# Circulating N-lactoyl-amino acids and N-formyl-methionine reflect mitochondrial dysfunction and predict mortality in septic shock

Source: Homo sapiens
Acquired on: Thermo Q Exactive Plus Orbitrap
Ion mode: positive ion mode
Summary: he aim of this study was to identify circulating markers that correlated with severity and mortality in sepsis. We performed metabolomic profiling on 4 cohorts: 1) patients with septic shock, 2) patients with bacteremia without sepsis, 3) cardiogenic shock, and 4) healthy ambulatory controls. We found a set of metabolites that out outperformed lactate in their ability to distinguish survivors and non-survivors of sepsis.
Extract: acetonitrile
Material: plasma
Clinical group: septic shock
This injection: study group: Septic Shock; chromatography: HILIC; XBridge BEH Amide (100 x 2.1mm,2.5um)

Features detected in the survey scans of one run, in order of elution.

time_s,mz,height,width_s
250,646.415,4.2e5,6
250,794.468,2.7e5,6
250,651.371,2.5e5,7
250,171.149,2.5e5,234
250,319.069,2.3e5,5
250,483.122,2.1e5,5
250,440.116,2.0e5,7
250,261.094,1.9e5,10
250,477.212,1.9e5,12
250,74.071,1.9e5,8
250,117.114,1.5e5,12
250,150.055,1.5e5,6
250,613.299,1.3e5,12
250,226.024,1.2e5,10
250,104.049,1.2e5,6
250,269.030,1.1e5,7
250,214.143,9.2e4,15
250,164.070,8.6e4,13
250,358.999,8.5e4,7
250,249.046,7.8e4,7
250,399.325,7.3e4,5
250,116.082,5.2e4,68
251,451.135,6.1e5,9
251,122.081,5.4e5,12
251,154.061,2.7e5,5
251,188.176,2.2e5,38
251,260.075,1.4e5,5
251,226.082,1.4e5,9
251,765.332,1.1e5,12
251,673.352,8.0e4,12
251,655.296,7.8e4,14
251,430.161,7.6e4,35
251,657.311,6.0e4,7
251,310.216,5.4e4,16
251,257.155,4.5e4,5
252,124.087,5.0e5,6
252,154.050,4.8e5,5
252,304.161,3.6e5,6
252,268.090,3.2e5,7
252,80.948,2.9e5,5
252,268.008,2.0e5,8
252,203.053,1.7e5,15
252,326.146,1.7e5,7
252,203.139,1.6e5,6
252,786.599,1.5e5,16
252,589.301,1.5e5,16
252,135.003,1.3e5,14
252,112.051,8.7e4,7
252,284.064,8.4e4,7
252,276.070,7.4e4,6
252,311.014,7.0e4,7
252,256.118,6.7e4,6
252,808.583,6.7e4,7
252,481.217,6.4e4,13
252,177.065,6.2e4,5
252,89.071,5.2e4,28
252,455.069,4.9e4,10
252,146.980,4.9e4,13
252,639.301,4.8e4,7
252,155.070,3.5e4,24
252,85.076,3.2e4,13
253,132.095,2.5e5,7
253,223.020,1.6e5,8
253,368.253,6.6e4,7
253,233.151,6.3e4,6
253,126.066,6.1e4,12
253,325.967,5.5e4,5
253,135.080,5.0e4,23
253,169.061,5.0e4,5
253,175.119,3.5e4,21
254,369.144,2.1e5,5
254,173.129,1.1e5,6
254,194.103,7.2e4,8
254,170.081,6.3e4,6
254,363.126,6.1e4,5
254,153.066,5.8e4,9
254,137.046,4.6e4,10
254,659.328,4.4e4,5
254,183.074,4.4e4,7
254,317.160,3.4e4,5
254,304.212,3.3e4,6
255,176.066,6.9e5,6
255,273.048,3.3e5,7
255,188.092,1.9e5,6
255,234.024,1.1e5,6
255,190.107,1.1e5,8
255,366.187,9.6e4,5
255,217.068,8.8e4,7
255,103.050,7.7e4,14
255,137.071,7.2e4,25
255,391.126,6.6e4,5
255,150.077,6.4e4,7
255,206.045,6.3e4,4
255,780.551,6.0e4,11
255,136.062,5.4e4,25
255,840.365,5.1e4,5
255,197.053,4.3e4,5
255,75.031,4.2e4,6
255,228.027,3.1e4,6
257,176.029,5.2e5,6
257,154.084,2.9e5,8
257,181.046,9.2e4,5
257,184.064,9.0e4,7
257,156.102,4.6e4,13
257,93.065,4.2e4,17
258,137.068,2.0e5,13
258,132.066,1.6e5,7
258,90.055,1.5e5,7
258,187.057,9.6e4,8
258,674.374,7.9e4,5
258,277.105,7.4e4,6
258,565.261,7.2e4,7
258,268.056,3.2e4,5
259,190.155,3.2e5,6
259,283.032,3.1e5,8
259,598.088,2.8e5,7
259,560.306,1.1e5,6
259,184.133,7.3e4,8
259,371.032,6.5e4,8
259,620.069,5.9e4,10
259,153.090,5.8e4,12
259,305.014,5.2e4,6
259,70.065,5.0e4,9
259,265.043,4.2e4,7
259,255.134,3.7e4,5
259,286.114,3.4e4,10
259,192.102,3.3e4,6
260,576.106,8.9e5,7
260,582.126,4.3e5,7
260,245.077,4.3e5,7
260,289.040,4.2e5,7
260,144.102,3.3e5,8
260,263.139,2.3e5,6
260,209.056,1.4e5,7
260,604.108,1.3e5,7
260,223.108,1.3e5,7
260,519.088,1.3e5,6
260,533.110,1.2e5,6
260,561.072,1.1e5,9
260,174.112,8.1e4,8
260,551.209,8.0e4,7
260,374.035,7.6e4,6
260,253.128,7.4e4,5
260,95.068,6.9e4,9
260,177.069,6.0e4,15
260,71.060,5.8e4,12
260,179.045,4.7e4,6
260,162.022,4.6e4,5
260,609.057,4.5e4,5
260,563.069,4.1e4,6
260,404.958,4.0e4,9
260,413.079,3.9e4,5
260,196.097,3.2e4,11
261,242.067,4.5e5,7
261,314.123,4.0e5,6
261,396.043,2.0e5,7
261,546.254,1.6e5,7
261,473.064,1.4e5,7
261,215.064,1.4e5,6
261,203.116,1.3e5,9
261,160.043,1.3e5,7
261,96.081,1.1e5,7
261,336.105,9.0e4,5
261,606.348,8.4e4,7
261,244.064,8.0e4,5
261,495.046,7.2e4,6
261,138.091,6.5e4,6
261,126.012,5.4e4,6
261,324.058,4.4e4,5
261,210.021,3.8e4,5
261,125.004,3.7e4,5
261,225.098,3.3e4,5
263,124.087,5.6e5,21
263,304.161,4.5e5,7
263,632.400,3.8e5,7
263,637.355,3.7e5,7
263,615.373,2.9e5,7
263,403.320,2.6e5,6
263,385.310,2.5e5,7
263,159.113,2.4e5,7
263,659.337,1.8e5,6
263,597.363,1.4e5,7
263,337.175,1.2e5,9
263,224.100,1.1e5,9
263,247.105,9.6e4,7
263,209.102,9.0e4,5
263,413.017,8.0e4,6
263,174.124,7.9e4,9
263,158.129,7.5e4,9
263,137.083,6.1e4,7
263,561.341,6.0e4,6
263,350.082,5.1e4,5
263,579.352,4.6e4,6
263,289.060,4.4e4,5
263,618.384,4.4e4,7
263,421.331,4.3e4,5
263,395.195,3.3e4,6
264,160.097,7.9e5,6
264,182.078,3.6e5,5
264,152.071,3.3e5,6
